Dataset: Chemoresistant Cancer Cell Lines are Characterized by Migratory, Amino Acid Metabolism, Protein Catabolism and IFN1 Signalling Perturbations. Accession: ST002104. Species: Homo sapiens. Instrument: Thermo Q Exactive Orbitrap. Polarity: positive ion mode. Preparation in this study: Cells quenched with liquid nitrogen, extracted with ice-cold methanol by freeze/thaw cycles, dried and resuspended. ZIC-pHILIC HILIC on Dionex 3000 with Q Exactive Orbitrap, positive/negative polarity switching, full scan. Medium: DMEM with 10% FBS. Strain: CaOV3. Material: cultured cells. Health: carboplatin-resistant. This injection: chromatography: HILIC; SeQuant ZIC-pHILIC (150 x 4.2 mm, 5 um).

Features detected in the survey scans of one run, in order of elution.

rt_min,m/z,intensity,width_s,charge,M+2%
4.03,717.559,9.5e5,7,-,-
4.04,924.747,1.8e6,25,-,-
4.06,551.453,2.1e6,16,-,-
4.06,529.426,1.4e6,27,-,-
4.07,244.191,5.4e6,20,1,-
4.07,87.400,1.2e6,6,-,-
4.07,923.748,8.8e5,20,-,-
4.09,680.516,5.5e6,32,-,-
4.10,432.281,1.7e6,9,-,-
4.10,91.054,1.1e6,17,-,-
4.10,711.382,1.1e6,5,-,-
4.12,226.180,2.9e6,24,-,-
4.13,353.048,1.2e6,23,-,-
4.15,449.348,2.2e6,20,-,-
4.16,435.289,1.0e6,17,-,-
4.19,524.421,1.1e6,23,-,-
4.21,431.337,3.7e6,18,-,-
4.21,506.708,3.7e6,31,-,-
4.21,697.539,2.2e6,49,-,-
4.21,414.781,1.7e6,52,-,-
4.21,262.238,1.4e6,25,-,-
4.21,503.715,1.2e6,26,-,-
4.22,388.254,1.5e6,14,-,-
4.22,896.716,1.2e6,24,-,-
4.24,551.446,2.0e6,14,-,-
4.24,569.459,1.4e6,17,-,-
4.24,374.749,1.0e6,13,-,-
4.24,193.144,1.0e6,10,-,-
4.24,680.576,9.2e5,12,-,-
4.25,429.338,3.4e6,19,-,-
4.27,221.194,1.5e6,20,-,-
4.27,563.410,1.3e6,27,-,-
4.27,586.389,8.8e5,12,-,-
4.27,144.994,8.7e5,6,-,-
4.28,447.347,2.5e6,16,-,-
4.28,344.228,2.0e6,11,-,-
4.28,135.102,1.6e6,7,-,-
4.28,372.751,1.2e6,37,-,-
4.30,167.143,5.5e6,25,1,-
4.30,584.470,2.0e6,28,-,-
4.30,342.264,1.1e6,22,-,-
4.30,558.363,1.1e6,11,-,-
4.30,412.782,1.0e6,19,-,-
4.30,522.420,9.0e5,22,-,-
4.31,412.311,2.5e6,19,-,-
4.33,149.133,2.3e6,26,-,-
4.33,186.157,1.4e6,26,-,-
4.33,552.452,9.0e5,11,-,-
4.36,204.105,2.0e6,14,-,-
4.36,591.442,1.3e6,29,-,-
4.36,327.847,1.2e6,59,-,-
4.36,632.490,1.1e6,21,-,-
4.37,259.220,3.3e6,14,-,-
4.37,614.517,1.8e6,20,1,-
4.37,144.970,1.3e6,10,-,-
4.39,720.584,9.0e5,24,-,-
4.40,230.175,1.5e6,11,-,-
4.40,144.993,1.3e6,7,-,-
4.40,416.779,1.2e6,20,-,-
4.40,121.966,1.2e6,15,-,-
4.40,453.846,8.8e5,6,-,-
4.43,250.165,2.4e6,8,-,-
4.43,316.248,2.3e6,10,1,-
4.43,167.107,9.0e5,7,-,-
4.43,245.186,8.9e5,13,-,-
4.45,471.374,4.5e6,28,1,-
4.45,233.138,3.8e6,8,-,-
4.45,510.137,3.3e6,7,1,-
4.45,215.128,1.9e6,8,-,-
4.45,200.128,1.2e6,6,-,-
4.45,589.646,1.1e6,32,-,-
4.46,772.627,2.1e6,32,1,-
4.46,483.344,1.6e6,3,-,-
4.46,156.138,1.2e6,9,-,-
4.46,315.175,1.2e6,16,-,-
4.46,87.400,1.1e6,40,-,-
4.46,239.139,1.0e6,10,-,-
4.46,806.569,1.0e6,16,-,-
4.46,682.574,9.8e5,23,-,-
4.48,374.171,4.8e6,5,1,-
4.48,281.150,3.5e6,5,-,-
4.48,184.061,2.6e6,5,-,-
4.48,231.170,2.3e6,5,-,-
4.48,198.149,1.6e6,4,-,-
4.48,218.139,1.4e6,5,-,-
4.48,275.143,1.4e6,5,-,-
4.48,704.252,1.4e6,4,-,-
4.48,185.129,1.3e6,8,-,-
4.48,192.102,1.0e6,7,-,-
4.48,128.107,9.8e5,35,-,-
4.49,219.123,5.5e6,4,-,-
4.49,277.118,5.1e6,3,-,-
4.49,446.329,5.1e6,3,-,-
4.49,304.158,4.8e6,4,-,-
4.49,616.428,4.6e6,3,-,-
4.49,372.249,4.3e6,3,-,-
4.49,300.203,3.7e6,10,2,-
4.49,186.113,3.2e6,5,-,-
4.49,602.481,3.2e6,3,-,-
4.49,466.201,3.2e6,4,-,-
4.49,120.081,2.6e6,4,-,-
4.49,271.166,2.5e6,5,-,-
4.49,236.149,2.3e6,4,-,-
4.49,413.288,2.1e6,5,-,-
4.49,208.097,2.0e6,3,-,-
4.49,288.217,1.9e6,5,-,-
4.49,325.122,1.8e6,4,-,-
4.49,261.069,1.8e6,4,-,-
4.49,267.133,1.6e6,3,-,-
4.49,173.081,1.6e6,4,-,-
4.49,183.102,1.5e6,5,-,-
4.49,220.100,1.5e6,5,-,-
4.49,258.170,1.3e6,4,-,-
4.49,229.155,1.2e6,7,-,-
4.49,116.071,1.1e6,21,-,-
4.49,185.117,1.1e6,8,-,-
4.49,166.086,1.0e6,8,-,-
4.49,360.275,9.5e5,4,-,-
4.49,222.112,9.5e5,5,-,-
4.51,911.244,3.7e6,5,1,24
4.51,514.250,3.5e6,6,2,-
4.51,299.106,3.4e6,5,-,-
4.51,183.138,3.1e6,4,-,-
4.51,297.089,2.3e6,5,-,-
4.51,91.055,2.3e6,10,-,-
4.51,201.149,2.1e6,4,-,-
4.51,1032.369,2.0e6,4,1,-
4.51,165.128,1.6e6,4,-,-
4.51,269.138,1.4e6,5,-,-
4.51,130.086,1.3e6,6,-,-
4.51,161.081,1.1e6,5,-,-
4.51,174.113,1.1e6,5,-,-
4.51,378.178,1.1e6,4,-,-
4.51,169.086,1.1e6,5,-,-
4.51,143.070,1.1e6,5,-,-
4.51,209.165,1.0e6,16,-,-
4.51,211.108,9.8e5,5,-,-
4.51,196.097,8.8e5,8,-,-
4.51,228.123,8.8e5,8,-,-
4.52,348.311,4.6e6,17,-,-
4.52,190.053,3.2e6,6,-,-
4.52,162.059,3.2e6,11,-,-
4.52,517.041,2.9e6,8,-,-
4.52,518.044,2.7e6,13,-,-
4.52,519.039,2.2e6,8,-,-
4.52,212.149,2.0e6,5,-,-
4.52,296.136,1.2e6,6,-,-
4.52,188.128,1.2e6,14,-,-
4.52,114.030,1.2e6,8,-,-
4.54,260.186,5.2e6,8,-,-
4.54,359.316,3.8e6,17,-,-
4.54,222.079,2.1e6,12,-,-
4.54,160.097,1.7e6,13,-,-
4.54,374.308,9.4e5,11,-,-
4.55,267.145,3.3e6,20,-,-
4.55,462.349,3.0e6,9,2,-
4.57,478.108,5.1e6,12,1,9
4.57,520.041,1.7e6,12,-,-
4.57,680.473,1.0e6,11,-,-
4.60,621.986,1.1e6,12,1,-
4.60,619.988,1.0e6,15,-,-
4.60,813.684,9.2e5,28,-,-
4.61,170.118,9.4e5,16,-,-
4.63,341.305,1.1e6,21,-,-
4.66,402.340,1.4e6,20,1,-
4.66,581.967,1.3e6,18,-,-
4.66,586.539,1.2e6,26,-,-
4.66,360.319,9.1e5,24,-,-
4.69,355.223,1.3e6,24,-,-
4.70,144.066,3.8e6,13,-,-
4.70,951.151,2.0e6,5,-,-
4.70,950.933,1.7e6,7,-,-
4.70,174.058,1.3e6,13,-,-
4.70,1069.549,1.3e6,9,-,-
4.70,579.969,1.2e6,35,-,-
4.70,697.523,8.8e5,24,-,-
4.72,144.102,9.5e5,17,-,-
4.74,950.711,1.5e6,8,-,-
4.74,354.120,1.1e6,9,-,-
4.74,350.268,9.0e5,15,-,-
4.75,150.059,1.4e6,11,-,-
4.75,1069.420,1.1e6,7,-,-
4.75,144.998,9.2e5,4,-,-
4.75,273.091,8.9e5,38,-,-
4.77,381.297,2.2e6,38,-,-
4.78,353.116,5.4e6,12,-,-
4.78,112.087,2.3e6,19,-,-
4.78,274.274,2.1e6,80,-,-
4.78,395.215,1.3e6,24,-,-
4.80,214.091,3.6e6,67,-,-
4.80,290.102,1.2e6,7,-,-
4.80,410.138,1.2e6,10,-,-
4.80,950.598,1.1e6,11,-,-
4.81,145.001,2.3e6,8,-,-
4.81,750.406,2.2e6,55,-,-
4.81,950.820,1.6e6,31,-,-
4.81,418.291,1.3e6,21,-,-
4.81,856.038,9.8e5,16,-,-
4.81,219.113,9.0e5,45,-,-
4.81,147.000,9.0e5,6,-,-
